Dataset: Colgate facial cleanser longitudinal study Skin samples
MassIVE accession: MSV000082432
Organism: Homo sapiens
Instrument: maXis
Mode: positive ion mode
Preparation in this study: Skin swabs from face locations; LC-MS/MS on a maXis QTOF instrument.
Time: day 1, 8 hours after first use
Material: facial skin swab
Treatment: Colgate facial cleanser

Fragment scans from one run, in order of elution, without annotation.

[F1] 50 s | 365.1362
365.138;10000
363.195;1091
360.188;822
359.237;762
347.157;927
337.170;732
325.127;703
324.082;837
311.134;762
303.154;732
295.067;912
267.162;867
263.096;867
240.090;703
229.113;732
192.061;927
188.126;493
169.988;493
165.096;807
158.083;972
152.054;1031
97.097;927

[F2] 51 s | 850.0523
850.049;5420
809.047;774
808.993;649
807.997;10000
696.006;1311
675.982;1049
572.923;699
563.964;1498
515.975;649
453.952;899
388.998;999
359.957;612
353.995;712
349.144;699
272.908;762
256.123;599
250.924;899
243.938;762
236.951;712
223.089;699
173.997;799
155.979;861

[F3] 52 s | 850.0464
850.045;5830
810.000;720
808.999;2120
807.997;10000
676.988;789
675.979;2072
563.961;750
561.971;710
543.954;799
451.951;1450
440.984;602
299.929;1095
291.947;779
277.040;710
254.956;612
248.918;799
245.939;1115
244.923;690
236.955;582
235.988;641
229.919;690
228.913;582

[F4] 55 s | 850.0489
850.047;2979
809.974;401
809.005;2222
807.999;10000
675.980;2303
655.960;453
637.993;714
583.967;490
563.960;795
546.126;431
543.958;1285
522.939;424
421.078;424
373.015;527
362.921;416
319.916;431
309.969;431
260.968;475
245.939;609

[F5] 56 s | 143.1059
143.108;9355
125.095;10000
98.095;2007
97.967;3406
84.957;2007

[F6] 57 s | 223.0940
223.091;10000
221.106;1479
188.035;2120
181.078;2159
177.976;2040
162.136;2600
138.056;1040
120.072;2759
107.086;2639
97.105;3359

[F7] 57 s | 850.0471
850.038;3406
809.969;1015
809.016;768
808.989;569
807.999;10000
790.997;560
737.204;560
677.003;740
675.994;2324
635.038;617
605.340;645
586.969;550
583.987;598
411.940;598
357.941;588
320.913;1167
319.934;939
317.936;579
299.920;873
297.937;683
285.001;522
256.963;1252

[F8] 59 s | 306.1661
306.169;10000
289.105;1425
288.173;2006
272.149;1133
270.140;1163
261.147;1483
259.244;1163
253.114;1541
245.056;1802
227.043;1250
223.118;1511
223.049;1366
219.129;3169
183.112;1715
181.125;1686
175.069;5669
173.130;1976
172.092;1279
171.134;1250
170.059;1656
147.005;1395
129.064;1802

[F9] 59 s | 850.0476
850.040;3186
810.010;676
808.987;1080
807.997;10000
788.955;553
695.976;649
675.981;992
628.197;448
623.020;413
563.977;527
451.952;527
431.946;448
401.121;509
370.109;562
337.930;404
322.945;474
319.937;790
318.923;571
279.977;404
271.930;439
245.942;764
236.957;413

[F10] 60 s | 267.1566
267.156;10000
265.249;774
265.142;1194
251.234;3420
250.143;1259
250.038;1968
249.144;3677
233.223;2612
219.132;1613
205.193;1420
205.115;1516
153.055;1968
135.115;2064
134.043;1742
111.084;1548
109.099;2451

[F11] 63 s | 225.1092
225.106;10000
208.100;1920
207.138;2200
207.047;520
191.181;2959
185.150;3159
141.961;1560

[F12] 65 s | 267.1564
267.156;10000
251.235;1002
250.152;853
235.209;1707
233.184;612
225.080;1335
221.033;1076
219.207;1021
205.086;1373
205.017;816
203.187;1281
184.096;1021
167.101;1021
126.092;1317
120.079;1132
109.099;612
83.086;1039

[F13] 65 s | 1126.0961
986.884;407
944.010;929
923.629;416
923.023;1027
922.003;3398
916.844;611
850.043;637
682.414;531
677.991;496
633.936;593
574.110;655
474.947;832
448.894;416
267.154;513
206.100;1779
205.097;10000
188.070;6079
170.066;487

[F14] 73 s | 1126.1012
925.033;410
922.012;3496
792.614;403
677.981;403
565.139;432
525.238;410
413.027;579
251.092;403
206.099;2537
205.097;10000
190.082;543
188.073;3723
183.096;521

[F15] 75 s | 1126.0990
923.009;875
922.003;1696
206.099;2117
205.096;10000
188.070;3813

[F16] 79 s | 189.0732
189.076;8936
146.057;10000
144.077;1694
131.048;1694
127.096;2392

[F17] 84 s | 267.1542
267.155;10000
263.014;770
249.064;891
225.061;788
221.163;1044
219.207;599
214.933;856
189.075;1061
186.100;1267
148.995;1199

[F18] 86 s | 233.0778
233.081;10000
215.018;651
199.133;1060
197.123;1320
191.067;1041
188.920;576
171.117;1134

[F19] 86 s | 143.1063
143.103;10000
131.974;1571
125.095;4666
97.098;2715
97.027;1190
83.084;1595

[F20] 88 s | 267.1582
251.233;7867
250.101;10000
249.036;2459
243.070;8851
241.031;6559
226.125;9508
215.175;7539
197.133;8359

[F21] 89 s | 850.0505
850.038;1940
809.001;1881
807.997;10000
676.984;547
675.974;2268
656.988;597
655.992;1064
563.970;1493
543.955;547
521.948;677
515.964;527
451.948;1085
431.962;537
430.982;527
411.934;637
359.940;696
339.935;617
329.989;617
297.062;508
258.917;726
236.965;657
161.034;508

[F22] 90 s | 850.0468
850.044;6079
810.006;984
809.008;1855
808.011;10000
675.983;2639
659.097;1058
655.978;1719
595.359;760
563.958;1470
563.369;809
469.944;722
460.995;710
431.952;784
419.130;685
397.145;660
359.952;822
341.907;710
339.947;947
299.933;1295
257.947;648
248.907;859
236.961;1009

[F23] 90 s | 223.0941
207.095;4707
205.193;8532
159.970;5441
110.035;10000

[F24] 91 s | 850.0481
850.042;2644
809.976;462
809.011;2113
808.001;10000
717.917;430
700.083;595
675.970;1409
655.964;1064
563.983;415
543.963;1111
538.964;501
523.960;696
503.960;540
479.190;555
451.946;579
440.003;415
383.100;438
355.209;446
329.973;571
319.934;501
297.932;571
197.078;415

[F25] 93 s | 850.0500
850.051;4968
809.995;1024
809.013;798
807.999;10000
675.980;1277
656.040;873
563.960;742
544.958;798
515.168;554
459.995;554
418.020;601
368.990;469
358.202;545
351.258;770
339.948;554
299.923;1183
267.993;554
250.917;836
248.920;676
226.106;516
175.990;685
163.875;620

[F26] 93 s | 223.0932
223.096;10000
221.084;1242
219.108;1910
189.113;2517
181.991;1783
164.984;1179
163.060;2166
145.098;2039
127.083;1401
81.069;1942

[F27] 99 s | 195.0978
190.985;3182
167.039;10000
152.964;6093

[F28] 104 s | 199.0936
199.095;10000
183.103;1729
182.162;1066
181.151;836
181.088;1902
174.976;894
169.085;1383
162.098;1383
155.072;1614
140.050;1268
135.083;1383
113.092;346

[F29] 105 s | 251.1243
237.039;5733
235.095;9462
213.086;7995
210.127;1733
204.032;7865
191.019;9201
187.028;10000
183.114;2400
138.047;3199
111.113;1733

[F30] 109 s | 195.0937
195.094;10000
186.044;1600
170.969;696
163.074;1484
158.970;534

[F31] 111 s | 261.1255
245.165;2461
244.151;7690
220.090;6310
209.154;5385
207.111;10000
169.164;9075
141.177;7230
132.131;2769
130.088;8615

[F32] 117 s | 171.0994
171.096;10000
107.085;526

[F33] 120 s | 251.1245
251.122;10000
248.022;650
232.063;547
208.027;855
207.134;490
205.111;525
204.132;456
198.010;547
190.112;1060
144.103;604
136.086;969
95.051;992

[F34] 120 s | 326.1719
320.142;1204
308.166;2038
297.182;2292
286.139;1065
285.275;1644
284.292;1089
281.163;3241
280.162;10000
277.214;1089
269.038;1436
266.142;1875
263.159;787
263.132;1204
262.160;1204
257.150;1598
235.148;1713
223.094;1343
219.099;1390
204.062;1528
165.105;926
131.078;1274
127.110;1574

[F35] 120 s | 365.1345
365.139;10000
363.160;1120
355.016;715
353.023;702
342.177;1161
341.192;1350
338.173;702
329.204;985
325.222;931
306.176;729
287.098;675
243.084;688
238.070;850
223.103;756
218.132;904
205.082;715
179.102;688
167.071;1188
165.124;702
161.140;782
123.079;729
120.079;1322

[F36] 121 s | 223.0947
217.079;5153
207.093;5759
203.051;10000
183.054;7424
181.917;5303
175.096;7880
145.095;4850

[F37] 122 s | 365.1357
365.136;10000
350.193;693
322.154;708
319.127;881
287.166;751
277.157;708
262.138;679
251.014;1098
249.111;1026
239.080;781
232.115;795
227.114;708
203.089;997
201.083;1127
185.079;766
167.075;1995
161.011;795
133.084;1011
129.102;607
125.057;723
97.033;1141
85.026;896

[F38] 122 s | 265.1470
256.132;4554
247.093;3366
230.151;4850
223.096;9310
221.059;4850
218.981;5248
209.109;4160
203.107;3168
175.073;5446
173.080;4456
171.114;7427
169.105;10000
147.045;6534
143.105;4850
140.059;5743
139.041;5248
120.081;9310
118.086;8117
116.074;5345
115.038;6039
97.102;6437

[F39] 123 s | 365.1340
365.136;10000
345.136;1670
336.064;1177
335.195;380
333.129;1385
304.105;512
303.171;968
292.153;816
291.173;1082
266.147;702
250.118;1556
191.094;228
167.073;1803
148.987;759

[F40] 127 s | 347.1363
345.202;1464
345.083;1604
312.153;981
311.129;919
308.991;903
293.106;950
269.116;1262
252.088;1339
229.123;1309
216.109;1168
211.069;1199
200.104;1230
199.079;934
193.043;1090
186.094;2944
185.085;10000
176.111;1152
170.061;966
163.085;1059
155.031;1401
153.056;3552
123.080;966

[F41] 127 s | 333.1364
327.171;2031
324.846;1510
316.127;1901
305.180;1744
303.120;2761
290.011;1615
272.112;1406
271.108;1719
261.115;2084
228.123;1302
216.101;1562
207.046;1354
183.086;1562
175.073;1562
173.132;1744
171.113;1693
170.056;1719
168.073;2551
167.072;10000
149.059;3621
137.060;6616
109.100;2422

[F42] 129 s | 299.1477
299.148;10000
297.120;1453
297.089;1425
283.004;1396
281.141;1482
281.107;1282
280.022;1852
277.058;1482
275.255;1282
257.267;2365
257.229;1965
245.115;1168
241.178;997
240.235;1367
227.027;969
209.182;1025
209.113;1738
209.085;3477
194.062;1254
183.062;1111
95.091;1965
86.104;2422

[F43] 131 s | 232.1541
223.018;6034
219.861;9619
214.099;9619
181.045;10000

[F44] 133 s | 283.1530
283.151;10000
281.142;763
267.146;692
265.132;2698
265.108;1045
264.173;805
238.141;763
234.069;1045
228.090;876
223.152;876
209.078;1017
185.073;1116
166.075;692
164.090;1398
163.152;1017
146.093;975
139.106;1864
137.131;664
127.136;1031
125.134;805
111.075;763
101.063;748

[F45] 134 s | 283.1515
283.148;10000
279.201;842
265.146;1296
265.047;810
263.083;562
247.252;875
247.235;572
247.143;605
243.233;972
227.197;1037
225.225;918
221.107;605
214.038;616
205.199;540
204.068;551
199.099;691
187.042;702
181.049;789
171.043;540
153.060;659
123.074;702
109.097;670

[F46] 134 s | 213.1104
213.109;5483
211.095;673
195.094;1181
193.933;972
180.073;807
168.083;1495
167.070;10000
163.070;1989
153.094;867
143.075;912
135.080;1091
107.053;1570

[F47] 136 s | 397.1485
397.146;8369
395.278;4592
395.194;4592
394.198;3186
352.180;10000
334.183;3704
327.071;3333
325.188;3704
317.163;4963
316.163;3999
301.102;3704
274.185;3110
243.113;5039
235.098;6519
227.121;5332
209.088;5112
205.128;5112
189.121;6001
167.072;5557
151.029;3555
149.094;6963
107.091;5112

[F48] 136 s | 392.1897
390.234;3030
373.136;5229
363.158;3484
361.166;5757
333.183;4849
329.173;3865
313.226;4546
298.107;3408
243.098;3257
239.107;4167
231.062;6816
223.101;5605
223.081;3635
195.130;2803
193.040;3484
187.094;3105
186.081;4167
185.078;10000
182.077;4697
150.035;5381
149.023;4773
113.131;4546

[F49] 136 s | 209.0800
209.083;10000
195.057;446
194.062;4768
192.075;1473
179.073;1105
179.023;1124
178.060;620
173.128;1550
166.064;1492
151.031;1085
131.084;969
109.102;1221
95.088;988

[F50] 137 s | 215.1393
215.136;10000
199.095;1575
198.151;2771
196.134;532
196.107;1153
182.095;1131
155.110;754
151.075;1108
139.074;2107
133.104;1420
95.050;1796

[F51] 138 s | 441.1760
441.172;10000
439.187;892
424.266;386
423.177;602
403.211;542
340.233;498
328.179;357
325.113;498
307.173;357
282.203;490
282.138;371
281.103;453
277.089;409
265.155;483
248.101;498
241.146;401
224.102;364
207.096;483
197.086;371
189.066;357
165.093;490
133.060;513

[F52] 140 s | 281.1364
279.195;3627
279.119;10000
265.218;4212
265.139;7311
263.243;2048
261.139;3978
257.076;2281
247.080;2515
244.128;3452
237.074;2926
225.011;3861
223.106;2984
222.101;2457
203.181;3569
183.136;3043
181.084;2750
179.107;2164
173.090;2340
169.154;2164
167.054;2457
97.099;3627
83.048;3627

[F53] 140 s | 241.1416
241.141;10000
224.208;237
223.212;1223
207.137;1003
205.201;1697
205.123;1186
204.095;1040
201.183;803
197.130;785
181.048;839
177.123;310
163.147;1095
148.118;949
139.109;949
132.098;1423
121.067;931
99.074;1077
93.066;1259

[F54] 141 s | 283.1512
283.150;10000
281.203;881
267.155;627
266.179;567
266.145;1620
265.142;668
264.069;617
261.247;1144
249.152;729
243.224;536
231.064;445
206.124;496
203.038;496
195.170;536
183.095;547
168.926;536
166.081;445
137.131;658
122.027;577
121.030;587
115.073;607
101.058;617

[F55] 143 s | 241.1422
241.140;10000
225.121;351
224.199;635
224.128;811
223.136;568
222.113;986
207.134;568
207.116;203
205.122;608
197.128;1068
181.082;1203
167.110;919
151.110;257
149.099;973
143.108;527
141.065;1581
139.066;878
133.100;608
133.062;622
126.135;1014
109.102;730

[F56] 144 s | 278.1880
278.189;10000
263.248;3311
261.135;2590
245.144;3884
243.145;2661
243.055;792
233.194;2374
233.156;9209
233.123;3525
231.069;5107
224.135;3237
215.022;3237
184.886;4316
178.976;3740
171.100;4460
165.054;2805
159.098;3237
149.021;3167
133.056;5322
127.064;4819
120.081;7627
99.985;2014

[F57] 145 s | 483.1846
483.179;10000
481.257;1384
481.160;362
338.094;265
309.126;326
302.123;304
298.146;278
283.143;362
265.087;295
254.108;317
253.091;265
238.136;260
237.088;375
225.111;397
218.110;251
184.069;459
181.050;309
177.056;287
162.069;344
156.082;362
139.051;273
132.100;265

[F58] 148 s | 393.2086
393.207;10000
375.141;652
371.246;652
331.192;652
287.120;630
259.096;609
243.088;663
235.103;663
235.070;652
225.066;630
220.104;840
210.115;641
207.095;1172
197.125;597
197.083;1073
193.052;609
189.098;896
184.070;719
183.090;697
155.099;597
152.061;741
148.063;597

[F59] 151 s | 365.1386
365.136;10000
357.175;755
349.202;669
349.136;615
341.165;529
331.183;604
329.274;820
327.110;863
318.157;626
273.095;529
267.132;755
251.157;679
223.078;518
211.081;626
183.064;539
175.139;701
174.093;518
161.060;550
151.093;658
145.019;615
132.063;723
93.060;550

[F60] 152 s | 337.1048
335.186;7144
335.134;8809
321.104;5713
319.048;3928
315.072;6431
295.243;6665
291.185;10000
277.068;5713
274.142;5952
273.096;4644
265.125;8213
247.166;6665
237.127;6309
215.147;4761
211.145;5596
203.085;5479
187.018;6309
166.075;4880
139.060;4048
115.039;8335
107.046;5713
100.021;7261

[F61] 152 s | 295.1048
293.123;4339
279.085;2973
277.127;3214
277.087;3576
276.131;3053
259.080;4981
252.115;4219
241.058;4981
234.118;2773
215.115;3053
197.103;3133
195.059;2651
173.058;2612
169.051;5945
151.039;3576
145.053;4297
139.036;2812
133.043;5262
115.040;10000
105.066;3255
97.029;4981
95.085;2933

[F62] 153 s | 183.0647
183.063;10000
173.079;643
170.061;732
169.062;765
165.089;632
159.969;2839
155.109;698
155.065;1375
154.052;477
147.116;643
140.045;554
131.975;554
127.077;499
123.044;1497
88.930;643

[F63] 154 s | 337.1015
337.103;10000
335.178;405
335.139;313
325.127;367
321.207;357
303.146;530
297.125;281
263.103;389
253.038;216
247.043;287
215.141;341
201.112;308
193.083;265
177.046;227
176.066;422
169.086;227
167.064;400
163.041;395
157.083;389
138.023;270
119.082;405
101.059;411
